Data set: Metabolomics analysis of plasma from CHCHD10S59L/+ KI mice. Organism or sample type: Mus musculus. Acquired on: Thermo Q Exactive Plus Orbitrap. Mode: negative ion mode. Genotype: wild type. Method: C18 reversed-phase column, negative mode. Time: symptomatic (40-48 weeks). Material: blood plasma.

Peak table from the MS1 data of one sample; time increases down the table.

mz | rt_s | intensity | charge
379.925 | 54 | 2.1e5 | -
197.733 | 54 | 2.0e5 | -
195.737 | 54 | 1.7e5 | -
262.987 | 55 | 2.8e5 | -
261.026 | 55 | 2.5e5 | -
213.803 | 55 | 1.8e5 | -
255.060 | 55 | 6.8e5 | -
118.899 | 55 | 2.2e5 | -
205.963 | 55 | 1.9e5 | -
183.006 | 55 | 1.6e5 | -
208.073 | 56 | 2.4e5 | -
260.981 | 56 | 2.1e5 | -
196.061 | 56 | 1.5e5 | -
213.017 | 56 | 3.2e5 | -
240.099 | 56 | 2.9e5 | -
161.841 | 56 | 2.6e5 | -
297.005 | 56 | 2.5e5 | -
377.086 | 56 | 8.8e5 | -
125.872 | 56 | 5.8e5 | -
127.869 | 56 | 3.4e5 | -
491.081 | 56 | 3.3e5 | -
385.137 | 56 | 2.8e5 | -
379.083 | 56 | 2.7e5 | -
275.024 | 56 | 1.8e5 | -
342.941 | 56 | 1.8e5 | -
143.082 | 56 | 1.8e5 | -
368.941 | 56 | 1.6e5 | -
395.131 | 56 | 1.5e5 | -
431.142 | 56 | 9.4e5 | -
216.064 | 56 | 9.3e5 | -
310.982 | 56 | 8.7e5 | -
295.007 | 56 | 7.9e5 | -
377.906 | 56 | 7.6e5 | -
273.026 | 56 | 7.5e5 | -
375.909 | 56 | 7.2e5 | -
469.099 | 56 | 7.0e5 | -
339.933 | 56 | 6.5e5 | -
289.000 | 56 | 4.9e5 | -
341.929 | 56 | 4.7e5 | -
551.102 | 56 | 4.2e5 | -
197.056 | 56 | 3.9e5 | -
475.107 | 56 | 3.8e5 | -
379.903 | 56 | 2.8e5 | -
267.073 | 56 | 2.5e5 | -
290.998 | 56 | 2.1e5 | -
155.045 | 56 | 1.9e5 | -
319.971 | 56 | 1.6e5 | -
306.964 | 56 | 1.6e5 | -
157.061 | 56 | 1.6e5 | -
433.004 | 57 | 7.5e5 | -
285.990 | 57 | 6.4e5 | -
357.009 | 57 | 6.1e5 | -
372.983 | 57 | 5.7e5 | -
247.094 | 57 | 4.7e5 | -
353.037 | 57 | 3.9e5 | -
212.887 | 57 | 3.7e5 | -
448.978 | 57 | 3.7e5 | -
383.967 | 57 | 3.7e5 | -
149.008 | 57 | 2.9e5 | -
188.865 | 57 | 2.8e5 | -
225.828 | 57 | 2.1e5 | -
381.812 | 57 | 1.6e5 | -
444.677 | 57 | 1.6e5 | -
302.993 | 57 | 1.0e6 | -
171.006 | 57 | 9.0e5 | -
232.902 | 57 | 8.1e5 | -
314.906 | 57 | 6.6e5 | -
261.806 | 57 | 5.3e5 | -
333.060 | 57 | 4.8e5 | -
319.812 | 57 | 4.6e5 | -
198.918 | 57 | 4.5e5 | -
209.030 | 57 | 4.0e5 | -
98.973 | 57 | 3.3e5 | -
321.809 | 57 | 2.9e5 | -
158.925 | 57 | 2.7e5 | -
274.888 | 57 | 2.5e5 | -
122.975 | 57 | 6.5e5 | -
99.924 | 57 | 4.7e5 | -
229.012 | 58 | 1.0e6 | -
335.982 | 58 | 2.2e5 | -
191.019 | 58 | 2.1e5 | -
258.983 | 58 | 2.1e5 | -
181.842 | 58 | 1.8e5 | -
102.018 | 58 | 6.3e5 | -
127.003 | 58 | 1.8e5 | -
253.784 | 58 | 1.8e5 | -
210.808 | 58 | 2.4e5 | -
202.802 | 59 | 3.5e5 | -
80.974 | 59 | 3.2e5 | -
213.802 | 59 | 2.0e5 | -
138.889 | 59 | 7.3e5 | -
203.844 | 59 | 3.8e5 | -
175.839 | 59 | 3.7e5 | -
173.842 | 59 | 3.4e5 | -
211.830 | 59 | 2.4e5 | -
152.871 | 59 | 2.8e5 | -
245.043 | 59 | 2.1e5 | -
154.868 | 59 | 6.4e5 | -
144.869 | 59 | 2.7e5 | -
206.789 | 59 | 2.1e5 | -
176.836 | 60 | 9.8e5 | -
211.805 | 60 | 9.5e5 | -
165.843 | 60 | 3.8e5 | -
208.811 | 60 | 2.2e5 | -
287.706 | 60 | 1.0e6 | -
283.710 | 60 | 5.4e5 | -
251.787 | 60 | 3.1e5 | -
118.898 | 60 | 1.9e5 | -
197.735 | 60 | 1.8e5 | -
170.847 | 60 | 1.8e5 | -
237.765 | 60 | 4.0e5 | -
82.971 | 60 | 1.8e5 | -
249.789 | 60 | 1.7e5 | -
247.750 | 60 | 2.8e5 | -
160.837 | 60 | 2.2e5 | -
240.761 | 60 | 1.6e5 | -
289.703 | 61 | 4.1e5 | -
242.758 | 61 | 3.6e5 | -
161.856 | 61 | 1.6e5 | -
159.844 | 61 | 1.7e5 | -
278.911 | 61 | 1.5e5 | -
168.831 | 61 | 3.0e5 | -
125.872 | 62 | 6.7e5 | -
99.924 | 62 | 4.7e5 | -
276.914 | 62 | 1.8e5 | -
119.034 | 62 | 1.0e6 | -
134.878 | 62 | 4.1e5 | -
134.910 | 62 | 2.6e5 | -
118.898 | 62 | 2.4e5 | -
197.881 | 62 | 1.6e5 | -
163.846 | 62 | 1.0e6 | -
128.034 | 62 | 1.8e5 | -
177.844 | 63 | 8.9e5 | -
179.841 | 63 | 8.9e5 | -
124.890 | 63 | 4.4e5 | -
349.961 | 63 | 3.0e5 | -
413.650 | 63 | 2.4e5 | -
115.003 | 63 | 1.9e5 | -
159.859 | 63 | 8.3e5 | -
152.995 | 63 | 5.1e5 | -
154.898 | 63 | 4.6e5 | -
187.873 | 63 | 4.3e5 | -
478.530 | 63 | 4.1e5 | -
430.586 | 63 | 3.4e5 | -
181.838 | 63 | 2.9e5 | -
411.653 | 63 | 2.1e5 | -
304.707 | 63 | 2.0e5 | -
434.580 | 63 | 1.0e6 | -
432.583 | 63 | 8.8e5 | -
436.577 | 63 | 6.7e5 | -
480.527 | 63 | 3.4e5 | -
438.574 | 63 | 3.1e5 | -
418.606 | 63 | 2.5e5 | -
141.867 | 63 | 2.4e5 | -
225.897 | 63 | 2.1e5 | -
219.862 | 63 | 2.1e5 | -
416.609 | 63 | 2.0e5 | -
243.791 | 63 | 1.8e5 | -
482.524 | 63 | 1.7e5 | -
166.835 | 63 | 6.5e5 | -
127.869 | 63 | 4.5e5 | -
241.793 | 63 | 2.6e5 | -
314.736 | 63 | 2.3e5 | -
418.682 | 63 | 1.9e5 | -
318.705 | 63 | 1.8e5 | -
312.739 | 63 | 1.6e5 | -
341.684 | 64 | 3.6e5 | -
146.081 | 64 | 3.4e5 | -
283.055 | 64 | 3.2e5 | -
156.895 | 64 | 3.1e5 | -
189.870 | 64 | 3.0e5 | -
197.836 | 64 | 2.9e5 | -
343.681 | 64 | 2.8e5 | -
301.728 | 64 | 2.5e5 | -
339.686 | 64 | 2.2e5 | -
316.707 | 64 | 2.1e5 | -
272.090 | 64 | 1.7e5 | -
305.919 | 64 | 1.7e5 | -
145.050 | 64 | 1.5e5 | -
173.056 | 64 | 7.8e5 | -
146.866 | 64 | 2.5e5 | -
187.108 | 64 | 2.1e5 | -
323.964 | 64 | 3.0e5 | -
224.827 | 64 | 2.3e5 | -
486.871 | 64 | 2.1e5 | -
222.830 | 64 | 1.9e5 | -
401.954 | 65 | 1.1e6 | -
321.967 | 65 | 8.1e5 | -
335.048 | 65 | 4.4e5 | -
453.923 | 65 | 4.3e5 | -
451.926 | 65 | 4.2e5 | -
403.951 | 65 | 3.7e5 | -
417.928 | 65 | 2.5e5 | -
471.869 | 65 | 2.2e5 | -
146.045 | 65 | 2.1e5 | -
439.928 | 65 | 1.5e5 | -
255.060 | 65 | 6.3e5 | -
262.077 | 65 | 4.5e5 | -
600.063 | 65 | 2.0e5 | -
329.031 | 65 | 4.6e5 | -
724.975 | 65 | 3.9e5 | -
271.034 | 65 | 2.9e5 | -
437.931 | 65 | 2.4e5 | -
351.022 | 65 | 2.2e5 | -
381.969 | 65 | 4.3e5 | -
627.139 | 65 | 3.1e5 | -
88.039 | 65 | 2.7e5 | -
103.039 | 65 | 2.5e5 | -
368.986 | 65 | 2.1e5 | -
740.285 | 65 | 1.9e5 | -
348.999 | 66 | 8.8e5 | -
547.151 | 66 | 6.9e5 | -
674.041 | 66 | 6.0e5 | -
411.043 | 66 | 2.3e5 | -
114.933 | 66 | 5.7e5 | -
175.072 | 66 | 5.3e5 | -
88.039 | 66 | 4.5e5 | -
333.004 | 66 | 3.6e5 | -
623.132 | 66 | 3.2e5 | -
353.011 | 66 | 3.1e5 | -
186.113 | 66 | 2.0e5 | -
380.976 | 66 | 1.9e5 | -
291.731 | 66 | 1.8e5 | -
99.924 | 67 | 1.0e6 | -
124.990 | 67 | 8.6e5 | -
291.219 | 67 | 7.4e5 | -
412.991 | 67 | 3.6e5 | -
113.023 | 67 | 3.6e5 | -
521.104 | 67 | 2.6e5 | -
290.946 | 67 | 2.6e5 | -
607.134 | 67 | 2.1e5 | -
341.002 | 67 | 1.9e5 | -
184.985 | 67 | 6.5e5 | -
231.045 | 67 | 6.1e5 | -
415.067 | 67 | 9.3e5 | -
443.921 | 67 | 8.1e5 | -
622.133 | 67 | 5.3e5 | -
607.162 | 67 | 4.6e5 | -
426.986 | 67 | 4.3e5 | -
140.985 | 67 | 3.2e5 | -
173.008 | 67 | 3.2e5 | -
156.865 | 67 | 3.2e5 | -
692.006 | 67 | 2.9e5 | -
157.061 | 67 | 2.6e5 | -
390.065 | 67 | 2.5e5 | -
129.018 | 67 | 2.4e5 | -
125.023 | 67 | 2.2e5 | -
178.843 | 67 | 2.0e5 | -
786.976 | 68 | 3.2e5 | -
131.034 | 68 | 3.0e5 | -
151.873 | 68 | 2.6e5 | -
225.062 | 68 | 2.3e5 | -
390.054 | 68 | 1.8e5 | -
67.274 | 68 | 1.7e5 | -
122.975 | 68 | 6.9e5 | -
630.993 | 68 | 3.4e5 | -
117.018 | 68 | 2.4e5 | -
685.004 | 68 | 2.1e5 | -
353.996 | 68 | 2.0e5 | -
111.008 | 68 | 2.6e5 | -
88.039 | 69 | 5.3e5 | -
252.019 | 69 | 2.9e5 | -
416.963 | 69 | 2.5e5 | -
190.035 | 69 | 1.7e5 | -
675.046 | 69 | 2.0e5 | -
418.086 | 69 | 1.8e5 | -
185.948 | 69 | 2.4e5 | -
145.923 | 69 | 2.1e5 | -
153.997 | 69 | 2.8e5 | -
290.951 | 70 | 1.0e6 | -
113.925 | 70 | 6.8e5 | -
360.999 | 70 | 3.4e5 | -
273.066 | 70 | 3.0e5 | -
300.006 | 70 | 8.7e5 | -
165.040 | 70 | 7.5e5 | -
126.904 | 70 | 3.0e5 | -
133.923 | 70 | 2.3e5 | -
67.274 | 70 | 2.0e5 | -
87.031 | 70 | 1.6e5 | -
445.097 | 71 | 7.7e5 | -
209.030 | 71 | 7.4e5 | -
259.951 | 71 | 4.7e5 | -
94.980 | 71 | 3.5e5 | -
180.981 | 71 | 3.4e5 | -
226.976 | 71 | 2.6e5 | -
145.050 | 71 | 1.6e5 | -
233.030 | 71 | 3.5e5 | -
138.970 | 72 | 5.9e5 | -
111.019 | 72 | 4.8e5 | -
243.063 | 72 | 3.6e5 | -
78.971 | 72 | 2.2e5 | -
123.945 | 72 | 1.8e5 | -
393.014 | 72 | 9.6e5 | -
687.003 | 72 | 5.9e5 | -
87.924 | 72 | 1.8e5 | -
104.927 | 72 | 8.7e5 | -
103.002 | 72 | 5.7e5 | -
290.692 | 72 | 3.7e5 | -
163.024 | 72 | 2.9e5 | -
174.040 | 72 | 2.7e5 | -
291.479 | 72 | 2.5e5 | -
153.005 | 72 | 2.1e5 | -
88.039 | 72 | 7.9e5 | -
118.997 | 72 | 2.7e5 | -
641.090 | 73 | 8.5e5 | -
68.994 | 73 | 8.1e5 | -
586.183 | 73 | 3.2e5 | -
145.097 | 73 | 3.0e5 | -
190.035 | 73 | 2.3e5 | -
103.919 | 73 | 1.1e6 | -
86.023 | 73 | 3.1e5 | -
341.002 | 73 | 2.4e5 | -
186.045 | 73 | 5.9e5 | -
72.992 | 73 | 3.1e5 | -
373.009 | 73 | 2.9e5 | -
203.067 | 73 | 2.7e5 | -
207.051 | 74 | 5.7e5 | -
273.065 | 74 | 3.6e5 | -
143.034 | 74 | 2.7e5 | -
100.925 | 74 | 2.5e5 | -
579.084 | 74 | 4.9e5 | -
86.023 | 74 | 4.5e5 | -
60.595 | 74 | 2.4e5 | -
416.963 | 75 | 3.2e5 | -
608.092 | 75 | 3.0e5 | -
645.090 | 75 | 2.8e5 | -
242.044 | 75 | 2.2e5 | -
110.975 | 75 | 1.1e6 | -
445.581 | 75 | 2.8e5 | -
386.034 | 76 | 3.7e5 | -
72.896 | 76 | 2.2e5 | -
190.035 | 76 | 4.0e5 | -
203.067 | 76 | 3.0e5 | -
343.004 | 76 | 1.1e6 | -
187.072 | 76 | 6.5e5 | -
273.067 | 76 | 4.4e5 | -
459.067 | 76 | 4.1e5 | -
290.690 | 76 | 3.6e5 | -
291.477 | 76 | 3.2e5 | -
186.113 | 76 | 2.8e5 | -
114.054 | 76 | 2.8e5 | -
159.113 | 76 | 1.0e6 | -
640.097 | 76 | 7.5e5 | -
285.074 | 76 | 5.2e5 | -
173.056 | 76 | 3.5e5 | -
291.731 | 76 | 3.1e5 | -
86.023 | 76 | 3.0e5 | -
203.103 | 77 | 8.6e5 | -
628.095 | 77 | 2.7e5 | -
393.014 | 77 | 9.7e5 | -
157.097 | 77 | 6.0e5 | -
632.093 | 77 | 4.3e5 | -
219.014 | 77 | 2.8e5 | -
118.926 | 77 | 3.7e5 | -
642.094 | 77 | 2.9e5 | -
58.004 | 77 | 2.8e5 | -
88.039 | 78 | 8.5e5 | -
740.279 | 78 | 3.8e5 | -
147.029 | 78 | 9.4e5 | -
86.022 | 78 | 3.1e5 | -
226.976 | 78 | 3.0e5 | -
167.020 | 79 | 9.2e5 | -
113.023 | 79 | 2.9e5 | -
59.011 | 79 | 3.2e5 | -
59.012 | 79 | 3.1e5 | -
292.218 | 79 | 2.5e5 | -
534.135 | 79 | 3.6e5 | -
290.944 | 79 | 3.4e5 | -
58.004 | 79 | 2.2e5 | -
87.031 | 79 | 2.1e5 | -
459.113 | 80 | 8.1e5 | -
176.056 | 80 | 2.7e5 | -
608.092 | 80 | 2.5e5 | -
98.948 | 80 | 4.9e5 | -
143.082 | 80 | 3.8e5 | -
291.223 | 80 | 3.1e5 | -
219.014 | 80 | 2.5e5 | -
225.061 | 80 | 2.0e5 | -
248.097 | 81 | 4.2e5 | -
315.042 | 81 | 8.9e5 | -
177.040 | 81 | 3.5e5 | -
393.008 | 81 | 6.9e5 | -
133.923 | 81 | 2.7e5 | -
635.095 | 81 | 4.3e5 | -
642.093 | 81 | 2.7e5 | -
459.067 | 81 | 2.6e5 | -
231.062 | 81 | 2.0e5 | -
644.089 | 82 | 7.2e5 | -
174.040 | 82 | 4.2e5 | -
418.964 | 82 | 3.8e5 | -
607.133 | 82 | 3.4e5 | -
100.945 | 82 | 2.6e5 | -
412.965 | 82 | 2.2e5 | -
627.092 | 82 | 8.3e5 | 1
390.055 | 82 | 4.0e5 | -
203.067 | 82 | 2.7e5 | -
145.097 | 83 | 2.2e5 | -
290.954 | 83 | 8.5e5 | -
291.220 | 83 | 7.4e5 | -
373.009 | 83 | 4.4e5 | -
